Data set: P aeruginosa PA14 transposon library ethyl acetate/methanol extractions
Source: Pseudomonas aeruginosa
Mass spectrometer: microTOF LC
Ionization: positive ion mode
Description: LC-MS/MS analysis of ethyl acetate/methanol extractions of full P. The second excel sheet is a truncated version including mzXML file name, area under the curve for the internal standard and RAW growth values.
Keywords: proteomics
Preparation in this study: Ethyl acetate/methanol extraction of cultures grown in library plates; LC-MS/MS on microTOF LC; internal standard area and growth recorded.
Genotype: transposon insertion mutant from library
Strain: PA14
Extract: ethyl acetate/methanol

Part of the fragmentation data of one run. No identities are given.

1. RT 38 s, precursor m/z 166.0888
++++, above 70% of base peak: 103.055	120.082 | ++, 10-30%: 95.050	91.055	105.042	77.040 | +, below 10%: 141.108	84.957	119.085	84.049	79.059

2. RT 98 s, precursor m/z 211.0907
++++, above 70% of base peak: 168.068 | +++, 30-70%: 183.090	196.065 | ++, 10-30%: 197.067	169.071 | +, below 10%: 93.042	179.065	167.142	70.065	110.072	182.084	77.038	149.084	162.104	154.071	195.085	185.103	193.079	186.937	167.068

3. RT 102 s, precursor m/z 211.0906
++++, above 70% of base peak: 168.068	211.087 | +++, 30-70%: 196.063	183.093 | ++, 10-30%: 181.075 | +, below 10%: 169.068	197.062	110.074	184.093	93.036	150.074	166.056	155.057	185.091

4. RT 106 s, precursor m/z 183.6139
++++, above 70% of base peak: 110.073 | +++, 30-70%: 83.060 | ++, 10-30%: 81.046	70.065	71.072	108.031	93.042	86.100	102.067	82.051	111.058 | +, below 10%: 167.084

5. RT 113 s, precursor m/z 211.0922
++++, above 70% of base peak: 168.068 | +++, 30-70%: 196.066	110.073	183.094 | ++, 10-30%: 197.067	86.089	70.065	153.064	165.031 | +, below 10%: 98.051	169.076	184.099	130.045	154.079	84.963	142.052	176.118	111.079	193.070	163.015	155.077	83.070	156.073

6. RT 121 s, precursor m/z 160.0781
++++, above 70% of base peak: 160.077 | ++, 10-30%: 117.060 | +, below 10%: 131.071	143.076	130.064	116.051	91.055	118.068	158.064	132.080	145.042	77.038	146.057	115.051	120.075	129.058

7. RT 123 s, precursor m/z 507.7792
++++, above 70% of base peak: 314.170 | +++, 30-70%: 110.072	363.180	217.117	197.130	491.234	266.119 | ++, 10-30%: 237.118	191.075	473.230	155.091	346.151	182.098	327.178	183.148	70.071	213.130	345.167	328.681	332.994	381.171	476.259	322.185	380.192	126.052	136.076	209.089	446.212	232.128	296.170	342.683	374.172	248.117	370.224	474.206	206.062

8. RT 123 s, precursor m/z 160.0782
++++, above 70% of base peak: 160.075 | ++, 10-30%: 105.044	117.058 | +, below 10%: 90.054	142.075	106.059	118.062	119.050	116.044	158.065

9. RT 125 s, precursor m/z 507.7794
++++, above 70% of base peak: 217.120	314.170 | +++, 30-70%: 237.118	363.177	346.154	474.212 | ++, 10-30%: 491.236	266.127	364.179	473.221	70.067	246.122	223.115	446.208	110.073	208.113	345.168	328.686	315.173	328.144	475.215	476.267	339.200	181.098	209.099	226.119	166.059 | +, below 10%: 318.152	322.178	300.140	183.143	249.111	155.095	277.120	477.276	191.087

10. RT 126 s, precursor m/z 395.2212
++++, above 70% of base peak: 266.129	155.095	217.118 | +++, 30-70%: 110.072	249.095	120.083 | ++, 10-30%: 339.212	363.173	221.101	267.125	142.052	86.100	181.097	70.067	248.116	116.072	183.151	211.137	227.093	228.133	317.976	138.050	172.056	192.097	121.989	168.099	213.111	199.106	334.177	245.113	300.143	319.171	225.097 | +, below 10%: 123.068	157.072	263.074

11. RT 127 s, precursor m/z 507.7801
++++, above 70% of base peak: 217.117 | +++, 30-70%: 314.171	266.124	474.209	345.168	363.180 | ++, 10-30%: 346.152	473.225	446.219	191.084	110.072	208.111	155.094	246.121	70.068	491.237	328.174	226.118	209.093	448.269	235.121 | +, below 10%: 181.098	237.120	296.158	475.212	328.684	300.148	98.062	327.157	347.160	364.184	337.190	195.113	315.175	159.091	101.072

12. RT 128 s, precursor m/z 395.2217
++++, above 70% of base peak: 266.124 | +++, 30-70%: 110.072	155.092	217.116	249.098 | ++, 10-30%: 267.125	314.172	221.097	245.116	248.114	300.131	176.084 | +, below 10%: 257.138	282.098	288.115	222.100	175.094	120.078	138.065	168.091	334.188	189.079	116.072	141.055	181.099	251.178	374.134	86.098	242.089	369.096	215.144	250.098	251.107	308.123	345.663	70.065

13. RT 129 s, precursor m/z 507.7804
++++, above 70% of base peak: 314.171	217.118 | +++, 30-70%: 363.176	266.127	474.210 | ++, 10-30%: 345.167	237.122	346.151	191.081	110.071	155.096	208.111	213.122 | +, below 10%: 300.143	473.226	491.238	183.148	209.090	246.118	476.254	475.213	235.123	181.102	272.141	315.181	347.149	249.098	195.109	218.121	296.158	180.114	327.159	267.130	446.216	286.147	223.122

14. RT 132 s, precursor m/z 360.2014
++++, above 70% of base peak: 229.153 | ++, 10-30%: 70.065	230.151	215.145	247.108	86.092	104.060	183.119	217.141	116.072 | +, below 10%: 110.067	248.106	253.119	226.165	273.135	145.088	156.075	256.152	192.088	264.140	269.178	147.075	221.132	158.047	184.145	197.133	231.090	271.106	136.073	292.197	171.079	243.142	334.147	87.109	181.093	211.143

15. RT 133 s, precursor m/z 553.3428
++++, above 70% of base peak: 244.131 | +++, 30-70%: 211.144 | ++, 10-30%: 183.148	147.078	245.132 | +, below 10%: 227.103	130.052	310.214

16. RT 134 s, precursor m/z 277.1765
++++, above 70% of base peak: 183.148 | +++, 30-70%: 211.144	169.133	244.128 | ++, 10-30%: 227.102	84.046	86.097	137.070	147.078	70.064	197.133	264.211	130.048	265.205 | +, below 10%: 153.130	151.115	115.089	194.137	100.087	274.982	188.135	127.089	167.145	155.073	184.046	87.097	199.202	167.084	226.078	228.182	185.155	213.102	245.138	109.080	112.103	101.071

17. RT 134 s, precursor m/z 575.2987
++++, above 70% of base peak: 428.216	331.161	217.133 | +++, 30-70%: 245.129 | ++, 10-30%: 447.256	226.115	430.216	234.107	314.134	246.128	341.167	216.097	442.251	304.206	120.080	213.126	313.151 | +, below 10%: 218.083	244.127	429.211	212.144	305.173	332.165	342.183	130.088	227.117	452.159	84.078	169.059	198.120	381.108	294.167	98.057	143.060	326.205	70.060

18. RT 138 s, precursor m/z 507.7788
++++, above 70% of base peak: 217.119 | +++, 30-70%: 314.176	110.072	346.154	363.188 | ++, 10-30%: 315.174	448.263	208.111	345.163	166.060	155.086	297.121	328.153	235.125	362.200	474.214	70.071	195.108	312.197	486.678	331.112	249.101	266.118	335.686	243.131	246.182	272.143	277.131	473.236	126.056	216.137	163.088	224.118	399.183	211.139	231.118

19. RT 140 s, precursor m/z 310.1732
++++, above 70% of base peak: 244.165	147.114 | +++, 30-70%: 217.128	120.082	104.053 | ++, 10-30%: 70.069	130.086	300.166	226.154	245.156	129.109	122.042	218.135	148.085	209.109	198.124	135.101	248.086	268.039	175.113	115.085	136.088	195.068	154.020	181.135	250.159 | +, below 10%: 184.098	296.111	227.138	112.075	133.078	154.075	167.117	290.142	84.083	211.097

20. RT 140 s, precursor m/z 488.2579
++++, above 70% of base peak: 341.182	244.132 | +++, 30-70%: 217.135	120.082	245.123 | ++, 10-30%: 147.074	261.126	233.134	218.138	342.181	227.112	246.133	279.135	211.146	155.161	234.146 | +, below 10%: 201.123	167.117	70.067	229.149	377.198	321.681	324.162	376.192	159.100	213.121	250.129	86.108	280.132	155.081	199.112	343.182	136.080	209.138	116.072	121.082

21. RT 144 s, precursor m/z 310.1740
++++, above 70% of base peak: 244.164 | +++, 30-70%: 147.111	217.133 | ++, 10-30%: 70.068	120.083	104.055	226.156	130.087	300.173	84.082	129.106 | +, below 10%: 245.163	246.172	218.138	209.128	166.064	181.103	301.177	105.055	71.065	101.112	227.143	98.056	103.035	153.100	220.118	252.078	163.096	131.057	154.059	198.088	115.088	116.071	256.132	287.131

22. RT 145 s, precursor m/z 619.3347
++++, above 70% of base peak: 244.163 | ++, 10-30%: 619.326	376.165	229.097	391.228	245.167	147.114	217.132	201.107	104.055	488.287 | +, below 10%: 70.071	358.162	373.210	227.153	241.990	417.179	427.708	342.175	328.161	339.187	101.110	106.046	215.219	233.119	444.237	588.292	601.304	230.179	276.177	302.154	602.294	199.121	214.098	241.088	360.102

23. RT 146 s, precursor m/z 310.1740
++++, above 70% of base peak: 244.165 | +++, 30-70%: 147.115	120.083	217.134	70.067 | ++, 10-30%: 130.088	84.082	129.103	104.056	300.169	226.157	227.146	245.168	209.123	218.137	101.110 | +, below 10%: 98.058	125.074	148.116	158.096	116.071	232.113	239.054	67.057	164.066	228.099	254.146	202.127	206.098	224.022	301.163	163.088	96.993	121.082	47.983	182.108

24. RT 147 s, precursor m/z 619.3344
++++, above 70% of base peak: 244.164 | +++, 30-70%: 376.175 | ++, 10-30%: 201.107	104.052	245.167	229.107	619.330	226.145	391.232	147.114	337.147	488.282	377.161	358.161	148.113	392.237	233.124	341.180	292.197 | +, below 10%: 279.174	202.114	519.049	553.346	121.089	217.137	227.118	183.150	473.207	326.201	343.195	185.108	266.112	261.124	429.159	72.085	129.108

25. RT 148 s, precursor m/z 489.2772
++++, above 70% of base peak: 211.144	233.129	261.122 | +++, 30-70%: 183.147	136.077	245.128 | ++, 10-30%: 279.137	376.184	263.138	70.066	212.147	234.127 | +, below 10%: 116.071	229.152	246.136	86.096	217.131	262.123	341.180	194.116	375.198	137.078	374.216	126.062	392.212	153.072	184.155	227.101	343.139	357.169

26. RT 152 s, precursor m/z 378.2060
++++, above 70% of base peak: 167.083	229.153 | +++, 30-70%: 212.101	157.062	70.065	175.074	309.149	203.064	86.096 | ++, 10-30%: 184.107	201.123	120.083	87.055	270.144	375.208	239.136	195.073	213.109	228.173	230.162	186.089	263.141	185.112	210.246	220.147	281.104	310.137	308.152	88.039	104.053	155.081	139.084	218.137	301.100	113.111	130.054

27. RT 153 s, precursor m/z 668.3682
++++, above 70% of base peak: 229.152 | +++, 30-70%: 212.102	440.249	230.156 | ++, 10-30%: 326.203	343.207	213.109	309.148	441.255	167.083	184.100	183.146	327.184	195.077	480.567	264.140	154.075	201.119	153.067 | +, below 10%: 202.140	260.064	390.170	568.367	223.155	229.275	181.101	226.155	638.790	239.133	271.095	346.149	120.075	171.121	395.109	648.281	279.151

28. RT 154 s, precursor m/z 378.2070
++++, above 70% of base peak: 229.156	167.081 | +++, 30-70%: 212.105	183.141	86.096 | ++, 10-30%: 120.083	70.067	157.064	309.148	166.130	239.135	116.072	310.141	184.105	203.067	326.155	265.146	332.157	113.110	189.043	182.114	252.179	130.057	173.119	264.129 | +, below 10%: 102.054	144.099	183.977	121.075	168.079	175.069	263.142	115.052	272.082	125.077	213.097

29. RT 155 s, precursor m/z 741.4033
++++, above 70% of base peak: 230.115	512.288 | +++, 30-70%: 484.286	183.149	594.330 | ++, 10-30%: 741.393	240.171	217.134	365.224	337.219	252.128	211.136	245.127	231.114	284.134	371.230	229.151	269.156	338.214	498.266	155.084	268.161	302.152	497.272	513.300 | +, below 10%: 399.193	244.132	187.077	440.253	486.289	246.142	226.117	425.155	165.063	315.197	423.225

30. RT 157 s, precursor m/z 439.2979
++++, above 70% of base peak: 211.146	183.150 | +++, 30-70%: 229.155 | ++, 10-30%: 326.208	116.073	212.147 | +, below 10%: 184.153	70.067	86.098	230.157	98.062	324.225	327.211

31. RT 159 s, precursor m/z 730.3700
++++, above 70% of base peak: 244.167 | +++, 30-70%: 730.360 | ++, 10-30%: 217.134	226.153	147.112	488.281	340.132 | +, below 10%: 341.135	245.156	391.236	209.129	167.082	243.078	489.297	215.080	459.196	257.094	218.139	129.100

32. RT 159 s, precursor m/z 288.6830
++++, above 70% of base peak: 110.073 | +++, 30-70%: 223.154 | ++, 10-30%: 116.073	70.066	178.137	224.159	251.148	207.148 | +, below 10%: 171.062	178.069	206.126	95.063	138.065	237.126	238.040	130.059	161.108	198.113	175.062	166.081	168.090	183.148	179.137	226.059	174.085	252.108	275.151	172.023	181.110	233.139	259.068	121.082	154.020	220.147	286.192

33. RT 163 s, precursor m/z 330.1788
++++, above 70% of base peak: 298.159	120.084 | +++, 30-70%: 141.104	169.096	270.158 | ++, 10-30%: 217.134	70.069	72.085	199.124	229.117	170.100	102.059	245.127	211.097	183.120	111.100	271.150	173.036	154.083	227.102	317.159	110.074	169.167	168.116 | +, below 10%: 230.122	280.139	68.053	171.096	209.083	139.086	228.117	247.124	261.145	155.129	241.010	174.077

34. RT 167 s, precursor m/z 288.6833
++++, above 70% of base peak: 110.072 | +++, 30-70%: 178.133	223.151 | ++, 10-30%: 116.073	251.150 | +, below 10%: 224.152	70.065	86.095	95.061	125.113	179.131	107.059	163.080	166.061	93.052	138.065	110.014

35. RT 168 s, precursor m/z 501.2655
++++, above 70% of base peak: 230.113 | +++, 30-70%: 184.075	337.225	245.129	213.087 | ++, 10-30%: 70.065	233.126	252.135	261.119	229.103	231.114	204.136	136.080	365.227	146.060	155.078	172.106	385.213	133.064	120.082	183.142	234.126	387.209	98.057	218.147	188.063	200.924	235.128	400.197	301.186	159.092 | +, below 10%: 116.072	302.147	398.970	263.126	363.157

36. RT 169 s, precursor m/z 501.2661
++++, above 70% of base peak: 230.112 | +++, 30-70%: 155.081	183.150	252.131	337.223 | ++, 10-30%: 233.129	245.130	213.088	217.134	261.119	136.076	240.168	408.186	301.188	338.218	204.139	231.113	127.087	156.082	365.208	329.180	70.068	218.139	269.159 | +, below 10%: 120.083	268.160	302.151	184.080	86.097	188.104	387.205	399.196	137.079	371.202	484.284	133.068

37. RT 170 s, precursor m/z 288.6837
++++, above 70% of base peak: 110.073 | +++, 30-70%: 223.153	178.133 | ++, 10-30%: 116.072	251.152	70.066	95.063 | +, below 10%: 183.145	71.072	179.133	224.156	112.083	222.155	193.070	219.146	160.030	109.073	167.060	211.143	96.066	139.071	86.095	108.057	138.077	117.069	123.061	234.124	165.146	93.048	210.089	252.149	149.123	238.197	167.158	188.124	221.151

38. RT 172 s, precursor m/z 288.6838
++++, above 70% of base peak: 110.073	178.135	223.153 | ++, 10-30%: 70.064	251.155	206.125	116.073	93.048 | +, below 10%: 224.156	179.137	139.063	177.130	87.097	197.085	233.137	163.096	239.143	81.055	117.076	213.102	245.113	275.198	91.055	95.060	183.148	153.072	208.116	80.054	173.002	181.049	193.132	204.144	271.189	166.056	184.150	269.073

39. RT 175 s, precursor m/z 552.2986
++++, above 70% of base peak: 229.154 | +++, 30-70%: 183.148	211.144 | ++, 10-30%: 70.069 | +, below 10%: 230.155	324.224	342.234	326.206	244.126	203.089	162.104	459.180	439.190	170.064	231.090	310.137	325.258	226.145	369.182	381.668	241.069	302.152	407.211	430.204	129.101	227.115	86.100	104.060	155.145	211.004	235.148	284.222	294.172	308.146	338.237	405.169

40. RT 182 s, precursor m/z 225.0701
++++, above 70% of base peak: 179.061 | +++, 30-70%: 207.056 | ++, 10-30%: 180.063	225.070 | +, below 10%: 208.057	152.052	181.077	171.054	197.069	102.028
